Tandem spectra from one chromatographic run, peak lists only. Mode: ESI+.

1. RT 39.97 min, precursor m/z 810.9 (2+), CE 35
666.1,169
666.9,46
679.9,372
680.6,474
722.4,62
723.2,126
727.8,89
736.7,999
737.6,190
788.1,156
789.1,38
793.5,101
1065.5,94
1066.6,60
1164.6,170
1165.6,124
1221.6,92
1222.7,51

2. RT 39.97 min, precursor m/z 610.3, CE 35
195.2,151
224.2,35
236.3,70
365.3,111
366.3,48
368.2,110
395.3,31
396.6,88
397.3,839
398.4,218
436.3,111
437.3,34
448.3,999
449.3,236
450.3,34
577.3,234
578.4,85

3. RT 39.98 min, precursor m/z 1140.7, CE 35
1010.6,40
1053.6,36
1081.7,999
1082.6,534
1083.8,277
1084.8,64
1111.9,37
1113.0,50
1121.7,349
1122.7,232
1123.7,108

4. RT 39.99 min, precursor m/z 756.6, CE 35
313.5,329
363.9,322
443.4,375
463.3,270
500.5,498
527.6,327
576.6,311
597.4,999
598.6,417
599.5,373
613.6,505
614.6,253
627.5,475
644.7,435
710.4,281
736.7,367
737.6,925
739.6,388

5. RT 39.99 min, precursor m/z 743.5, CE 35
373.4,90
571.5,798
599.5,87
600.9,284
601.6,999
602.6,378
607.2,137
608.5,64
609.4,140
629.6,286
630.5,121
665.8,46
680.3,49
681.0,69
694.6,50
723.5,62
724.5,174
725.3,145

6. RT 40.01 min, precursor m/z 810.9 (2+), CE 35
665.9,175
666.5,81
667.1,80
680.1,999
681.0,218
722.6,248
727.8,122
736.3,963
737.1,859
738.0,87
788.1,334
793.3,148
1065.6,191
1066.6,90
1164.6,285
1165.6,202
1221.7,131
1222.6,75

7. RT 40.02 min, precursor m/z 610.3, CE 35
174.3,40
195.1,171
236.2,78
365.3,100
366.3,48
368.3,117
395.3,53
396.6,85
397.3,953
398.3,226
399.3,34
436.2,155
437.3,31
448.2,999
449.3,244
450.5,44
577.3,234
578.3,98

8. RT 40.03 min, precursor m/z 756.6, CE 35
227.2,205
313.3,194
325.0,190
353.4,313
372.4,608
438.5,197
481.2,466
573.6,419
597.4,769
598.4,401
608.4,203
613.5,409
630.4,688
645.7,803
679.0,999
681.3,199
737.4,410
738.4,539

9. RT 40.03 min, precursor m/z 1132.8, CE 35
665.4,57
1043.6,51
1101.4,999
1102.6,38

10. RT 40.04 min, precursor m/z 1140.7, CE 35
1081.7,999
1082.7,522
1083.7,203
1084.9,51
1111.6,39
1121.7,331
1122.7,199
1123.8,87
1124.7,31

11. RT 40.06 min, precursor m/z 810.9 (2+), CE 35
666.1,160
667.2,43
680.1,656
681.1,97
722.4,92
723.1,90
727.3,39
736.7,999
737.6,179
788.2,167
789.1,43
793.2,63
1065.5,90
1066.6,70
1164.7,192
1165.6,137
1221.7,108
1222.7,73

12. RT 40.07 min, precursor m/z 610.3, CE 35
195.2,147
224.4,31
236.3,92
365.3,116
366.3,58
368.4,87
395.4,34
397.2,974
398.3,239
399.3,39
404.3,39
436.3,117
437.4,31
448.3,999
449.3,302
450.2,62
577.3,259
578.3,64

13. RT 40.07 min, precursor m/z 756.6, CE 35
239.2,240
245.2,66
277.4,119
309.9,107
341.5,124
496.5,106
500.3,157
544.9,112
572.6,109
575.4,210
593.5,155
597.5,999
613.5,226
615.6,131
625.5,233
643.1,466
697.5,143
737.3,336

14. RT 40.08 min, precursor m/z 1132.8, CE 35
665.3,38
1043.5,37
1101.4,999

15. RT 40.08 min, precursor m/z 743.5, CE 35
355.7,107
373.4,142
545.4,115
571.6,999
598.8,118
599.5,92
600.6,129
601.5,950
602.4,512
603.6,76
607.2,88
610.8,83
629.4,251
630.1,77
684.1,147
693.4,76
694.1,76
724.6,166

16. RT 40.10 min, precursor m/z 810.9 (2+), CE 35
666.1,238
680.1,999
681.1,163
722.7,250
723.5,57
727.7,88
736.4,846
737.1,806
738.1,77
788.2,268
793.7,83
994.5,88
1065.5,115
1066.6,103
1164.6,290
1165.6,146
1221.6,152
1222.6,96

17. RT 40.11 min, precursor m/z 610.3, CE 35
195.2,118
236.2,77
365.4,116
366.4,35
368.3,107
395.4,40
397.2,926
398.3,232
436.1,102
448.3,999
449.3,238
450.3,35
577.3,235
578.4,89
592.3,37

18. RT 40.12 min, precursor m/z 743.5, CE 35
317.3,80
335.2,128
465.8,50
571.4,708
572.5,61
599.4,290
601.5,999
602.6,311
607.2,86
629.5,272
630.2,50
655.8,68
656.9,61
693.7,80
707.4,59
724.4,202
725.4,182
728.0,84

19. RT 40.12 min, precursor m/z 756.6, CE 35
293.4,210
313.5,392
315.4,397
438.8,314
484.3,304
500.4,508
545.3,246
573.4,225
593.5,267
596.2,265
597.5,999
598.6,612
613.3,309
614.2,296
629.4,303
645.2,394
684.5,298
737.5,329

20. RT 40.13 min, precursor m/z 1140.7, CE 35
1010.6,32
1053.8,41
1054.9,31
1081.7,999
1082.7,570
1083.7,176
1084.7,58
1112.8,33
1121.7,396
1122.7,211
1123.8,86
1124.7,35

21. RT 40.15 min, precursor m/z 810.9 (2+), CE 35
666.2,190
679.9,242
680.5,259
722.4,90
723.2,112
727.8,48
736.6,999
737.6,244
788.0,135
792.8,39
793.7,84
994.4,39
1065.5,79
1066.7,42
1164.6,221
1165.7,108
1221.6,85
1222.6,61

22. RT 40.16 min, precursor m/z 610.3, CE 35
195.2,142
236.2,79
365.2,123
366.3,46
368.2,109
395.3,31
397.2,999
398.2,256
399.3,47
436.1,137
448.2,898
449.3,211
450.3,48
577.3,233
578.3,78

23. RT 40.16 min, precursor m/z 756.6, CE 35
284.3,236
303.3,211
308.1,337
313.5,162
373.2,346
408.2,283
481.4,289
521.4,166
549.3,315
557.4,307
573.5,185
597.5,999
598.4,334
625.5,368
629.4,208
644.5,488
645.7,420
737.8,501

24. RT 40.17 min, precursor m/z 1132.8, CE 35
1043.4,39
1101.5,999

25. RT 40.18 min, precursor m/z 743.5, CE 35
311.4,81
317.4,62
373.4,149
571.5,962
572.7,56
598.6,141
599.6,135
601.5,999
602.7,389
603.6,87
629.6,245
630.4,84
656.1,86
656.8,66
684.3,59
717.0,64
724.5,219
725.5,233

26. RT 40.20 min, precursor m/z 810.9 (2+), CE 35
665.9,100
666.7,102
680.1,561
681.1,111
722.6,114
728.2,54
736.7,999
737.6,186
787.9,76
788.6,72
793.4,63
994.5,46
1065.6,83
1066.6,42
1164.6,208
1165.7,129
1221.6,90
1222.6,57

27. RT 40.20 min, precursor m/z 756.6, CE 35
373.4,359
407.5,241
444.4,234
479.1,204
499.2,259
597.4,262
598.4,499
599.5,999
613.4,601
614.8,212
625.6,334
645.5,346
685.3,310
695.4,270
709.8,199
719.5,348
720.7,261
737.0,881

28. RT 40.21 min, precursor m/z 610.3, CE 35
195.2,161
236.3,67
365.3,110
366.3,53
368.1,105
396.6,103
397.3,909
398.3,238
399.4,34
434.3,32
436.3,146
437.3,30
448.3,999
449.2,237
450.3,33
577.3,255
578.4,86
592.3,35

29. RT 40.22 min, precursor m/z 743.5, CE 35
311.2,122
317.4,86
335.4,88
373.4,113
571.4,999
598.1,67
599.4,124
600.4,61
601.5,874
602.5,382
603.6,75
607.4,82
608.6,83
629.6,272
630.7,188
694.2,75
724.7,131
725.6,93

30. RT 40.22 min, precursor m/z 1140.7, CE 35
1010.6,38
1053.6,44
1081.6,999
1082.7,521
1083.7,226
1084.8,44
1111.7,32
1121.7,365
1122.7,239
1123.8,57

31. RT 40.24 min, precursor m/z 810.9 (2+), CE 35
308.4,41
666.1,211
679.9,368
680.6,339
722.6,153
727.8,58
728.6,45
736.6,999
737.6,161
788.2,163
789.0,72
994.6,41
1065.6,95
1066.6,46
1164.6,189
1165.6,80
1221.6,85
1222.7,55

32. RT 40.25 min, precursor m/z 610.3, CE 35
174.2,37
195.2,173
236.2,88
365.3,128
366.3,51
368.1,121
395.4,34
396.6,121
397.3,993
398.3,219
436.2,148
448.3,999
449.3,247
450.3,34
577.4,237
578.3,71
592.3,36

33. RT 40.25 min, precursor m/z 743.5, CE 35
311.4,56
374.1,140
453.5,81
571.5,999
598.4,99
599.5,158
600.5,159
601.6,971
602.6,279
606.5,86
607.4,89
614.5,57
629.5,276
630.5,124
631.3,68
724.3,110
725.2,271
727.5,80

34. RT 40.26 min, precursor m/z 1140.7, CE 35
1053.7,37
1081.7,999
1082.7,570
1083.7,188
1084.7,53
1121.7,364
1122.7,206
1123.8,90

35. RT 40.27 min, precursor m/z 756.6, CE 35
399.3,350
403.6,515
421.9,319
434.0,404
498.3,951
500.5,557
597.6,960
598.6,458
599.3,379
611.3,378
616.0,620
625.2,404
643.5,299
645.5,351
685.0,265
720.0,999
737.5,638
738.2,327

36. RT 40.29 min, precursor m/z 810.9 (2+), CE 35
666.2,328
680.1,964
681.0,184
722.5,170
723.3,83
727.8,107
728.5,77
736.4,999
737.1,890
788.1,258
793.3,148
994.5,88
1065.6,145
1066.7,91
1164.6,297
1165.6,208
1221.6,144
1222.7,119

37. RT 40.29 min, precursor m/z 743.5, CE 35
373.4,94
571.5,999
599.4,104
600.9,226
601.6,623
602.6,223
603.6,87
608.5,109
629.5,134
630.4,144
655.9,140
693.3,59
694.3,68
707.4,68
724.0,68
725.0,185
725.7,74
727.0,56

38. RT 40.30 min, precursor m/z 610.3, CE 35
174.1,40
195.2,165
236.2,77
365.3,150
366.4,60
368.2,110
395.4,33
396.3,54
397.3,999
398.2,275
399.3,41
436.2,144
437.2,37
448.3,995
449.4,225
577.4,259
578.4,105
591.4,36

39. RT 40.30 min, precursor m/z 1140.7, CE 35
1010.6,52
1081.7,999
1082.7,620
1083.7,211
1084.7,65
1111.8,39
1121.7,444
1122.7,229
1123.8,107

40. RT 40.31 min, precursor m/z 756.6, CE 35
249.4,232
303.0,240
313.2,231
421.5,369
502.5,318
571.7,370
573.7,333
597.7,999
599.1,307
613.7,691
626.3,847
642.5,303
660.6,444
673.6,457
723.4,472
737.4,730
738.6,459
739.3,474

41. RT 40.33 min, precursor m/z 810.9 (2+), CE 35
666.1,214
680.0,635
681.1,113
722.6,148
727.7,50
736.7,999
737.6,146
788.2,156
789.1,48
793.1,99
994.6,46
1065.6,71
1066.6,49
1164.6,216
1165.6,131
1166.6,60
1221.7,78
1222.7,58

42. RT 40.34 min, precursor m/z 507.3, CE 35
261.2,38
317.4,37
335.3,999
337.5,33
415.3,91
471.4,92
489.3,139

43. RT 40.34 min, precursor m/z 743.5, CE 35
306.5,65
317.3,99
335.4,113
571.6,999
599.6,153
600.8,197
601.6,749
602.5,308
603.6,99
607.4,110
629.6,344
630.5,125
646.5,98
687.1,74
694.4,105
721.6,105
724.4,169
725.2,133

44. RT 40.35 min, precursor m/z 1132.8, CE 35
665.4,48
1043.5,45
1101.5,999

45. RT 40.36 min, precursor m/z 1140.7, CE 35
1010.6,33
1053.8,47
1081.7,999
1082.7,567
1083.7,144
1084.7,57
1111.6,39
1121.7,399
1122.6,228
1123.7,121

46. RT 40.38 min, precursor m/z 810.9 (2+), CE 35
666.1,188
667.0,48
679.9,366
680.7,277
722.6,177
727.7,63
736.7,999
737.6,186
788.1,144
789.0,61
793.0,77
794.1,46
994.5,49
1065.5,96
1164.5,180
1165.6,90
1221.7,72
1222.8,46

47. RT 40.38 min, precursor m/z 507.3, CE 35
243.3,36
261.5,40
317.4,49
335.3,999
415.3,94
471.3,97
488.4,38
489.2,123

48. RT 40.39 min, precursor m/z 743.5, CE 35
335.5,69
373.3,113
448.0,38
571.6,999
598.7,41
599.5,58
601.0,226
601.6,835
602.5,205
607.2,118
608.4,48
629.6,290
630.4,64
693.5,102
707.3,69
723.8,44
724.7,68
725.4,153

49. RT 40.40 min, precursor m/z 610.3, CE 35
174.3,35
195.2,128
236.3,83
365.2,112
366.3,38
368.2,126
395.5,31
397.3,999
398.3,276
399.3,33
436.2,124
437.2,37
448.2,985
449.3,227
577.3,269
578.3,66
592.3,54

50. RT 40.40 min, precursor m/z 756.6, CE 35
313.5,528
337.4,575
431.3,436
539.8,348
573.2,874
593.4,364
597.5,540
598.7,742
613.4,381
616.1,751
635.2,303
641.2,274
645.7,654
656.6,666
703.5,354
709.6,583
737.7,999
740.7,580

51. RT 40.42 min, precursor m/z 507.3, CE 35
170.2,69
243.3,57
261.3,41
317.3,31
335.3,999
337.3,35
415.3,89
471.3,85
489.0,166

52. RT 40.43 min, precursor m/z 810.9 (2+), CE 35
666.1,195
667.2,54
680.1,603
680.9,72
722.4,107
723.2,72
727.6,44
736.7,999
737.6,184
788.1,190
793.6,66
1065.5,75
1066.5,56
1164.7,182
1165.6,128
1166.7,44
1221.6,92
1222.6,59

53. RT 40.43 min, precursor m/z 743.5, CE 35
311.3,74
355.3,47
391.2,39
571.5,683
599.5,76
601.5,999
602.6,381
607.4,78
613.5,50
629.5,325
630.6,205
680.6,82
692.5,122
693.4,44
695.0,84
707.4,35
722.6,63
725.0,503

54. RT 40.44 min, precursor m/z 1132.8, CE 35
1043.4,45
1101.5,999
1102.6,40

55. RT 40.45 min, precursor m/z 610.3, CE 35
195.2,193
236.2,100
365.4,133
366.3,59
368.3,106
396.6,103
397.3,999
398.3,294
434.3,36
436.2,125
437.2,32
448.3,994
449.3,245
450.3,52
577.3,230
578.5,78
591.3,32
592.2,33

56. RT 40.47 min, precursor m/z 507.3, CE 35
170.2,91
243.3,43
261.3,47
317.4,41
335.3,999
337.4,44
415.2,78
471.4,113
489.0,178

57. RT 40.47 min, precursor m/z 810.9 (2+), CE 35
666.1,154
679.9,372
680.5,302
681.1,105
722.4,87
723.2,57
727.8,39
736.7,999
737.6,181
788.1,148
793.6,112
994.6,42
1065.5,99
1066.6,45
1164.6,183
1165.6,96
1221.6,77
1222.7,67

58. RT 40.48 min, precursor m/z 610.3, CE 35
192.2,32
195.2,117
224.3,37
236.1,78
365.2,124
366.2,49
368.4,103
396.4,66
397.3,991
398.4,271
436.4,119
448.3,999
449.3,239
450.3,52
577.3,280
578.3,83
591.4,31
592.4,31

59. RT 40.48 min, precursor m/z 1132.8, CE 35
892.4,33
1043.4,42
1101.5,999
1102.8,34

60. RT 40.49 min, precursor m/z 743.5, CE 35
311.4,85
317.4,51
335.1,55
355.5,89
571.5,999
572.1,51
599.5,72
600.6,65
601.5,882
602.6,350
603.6,100
604.8,66
607.4,66
608.3,82
629.6,201
630.7,89
724.3,76
725.4,344

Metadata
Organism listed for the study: Solanum melongena
Acquired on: LTQ-FT (Thermo Fisher Scientific)
Sample: tissue: peel of fruit; cultivar: Senryounigou; organism: Solanum melongena
Data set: Comparison of metabolites among eggplant fruit tissues
Accession: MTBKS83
